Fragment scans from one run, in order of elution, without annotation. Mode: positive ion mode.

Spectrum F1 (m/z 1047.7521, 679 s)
dominant at m/z 307.263.
intermediate at m/z 133.086	263.238	308.266	309.277	1043.721	1044.058	1044.390	1044.728	1047.759.
minor at m/z 177.112	245.228	283.263	877.494	1043.386	1045.058	1045.388	1045.717.

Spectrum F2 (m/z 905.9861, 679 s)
dominant at m/z 307.263.
intermediate at m/z 133.086	245.226	263.237	308.268	309.276.
minor at m/z 89.060	177.112	264.242	306.211	321.240	328.228	766.473	766.972	788.980	877.494	902.636	902.967.

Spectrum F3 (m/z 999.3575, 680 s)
dominant at m/z 307.264.
intermediate at m/z 133.086	245.228	263.237	308.266	789.445	999.358.
minor at m/z 123.116	177.112	239.150	309.276	548.355	548.862	833.470	995.702	996.021	996.223	996.709.

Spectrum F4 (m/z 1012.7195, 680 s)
dominant at m/z 307.264.
intermediate at m/z 133.087	263.237	308.267	309.278.
minor at m/z 89.061	177.111	195.123	239.150	245.227	264.240	289.250	351.285	833.466	1009.714	1010.026	1010.356	1010.704.

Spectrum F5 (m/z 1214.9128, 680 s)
dominant at m/z 307.264.
intermediate at m/z 133.086	195.123	245.227	263.238	308.268.
minor at m/z 89.061	123.117	177.112	239.149	264.241	283.174	309.273	325.274	351.290	1210.878	1211.385	1211.886.

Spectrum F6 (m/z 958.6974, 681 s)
dominant at m/z 307.263.
intermediate at m/z 263.239	308.267	443.387	516.438	955.333	955.668	956.001	956.336	958.697.
minor at m/z 89.062	133.086	165.090	177.112	517.444	701.395	745.423	956.670.

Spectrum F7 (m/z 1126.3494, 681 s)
dominant at m/z 307.264.
intermediate at m/z 245.226	263.237	308.267	1007.653.
minor at m/z 123.116	133.083	177.110	195.124	239.151	264.237	309.277	1008.656	1051.678	1122.767	1123.094	1123.430	1123.805.

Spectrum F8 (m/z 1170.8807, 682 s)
dominant at m/z 307.263.
intermediate at m/z 263.237	308.266	1139.731.
minor at m/z 133.086	163.152	177.113	195.123	245.227	281.248	289.251	309.280	341.229	351.285	363.248	1007.646	1140.736	1167.126.

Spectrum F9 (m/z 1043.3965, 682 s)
dominant at m/z 307.263.
intermediate at m/z 133.085	263.237	308.266	309.281	1039.742	1040.251	1040.764	1041.276	1041.782	1043.389.
minor at m/z 177.112	195.123	239.150	245.226	264.239	283.175	283.264.

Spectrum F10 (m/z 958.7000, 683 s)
dominant at m/z 307.264	958.701.
intermediate at m/z 133.087	263.237	308.267	516.443	955.338	955.664	956.003	956.340	956.669.
minor at m/z 179.106	245.225	309.274	443.387	701.400	745.422	954.995.

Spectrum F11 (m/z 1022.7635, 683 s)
dominant at m/z 307.263.
intermediate at m/z 133.084	245.228	263.237	308.266	833.472	1019.266	1019.709	1020.040	1020.373	1020.709	1021.043.
minor at m/z 177.111	309.277	351.293	834.479	1018.758	1020.269.

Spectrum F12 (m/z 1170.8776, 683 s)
dominant at m/z 307.263.
intermediate at m/z 245.226	263.237	308.268	1139.733.
minor at m/z 133.085	151.100	177.115	195.123	281.246	309.279	341.228	363.246	723.497	919.600	1007.642	1140.727	1166.793.

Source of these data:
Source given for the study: food metagenome
Instrument: maXis
Preparation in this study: Standard global foodomics ethanol extraction; C18 reversed-phase UHPLC; Bruker maXis Impact QTOF, positive polarity LC-MS/MS.
Beverage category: soda
Material: dr. pepper
Method: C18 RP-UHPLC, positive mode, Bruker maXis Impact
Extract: ethanol extraction
Title: GFOP beverage
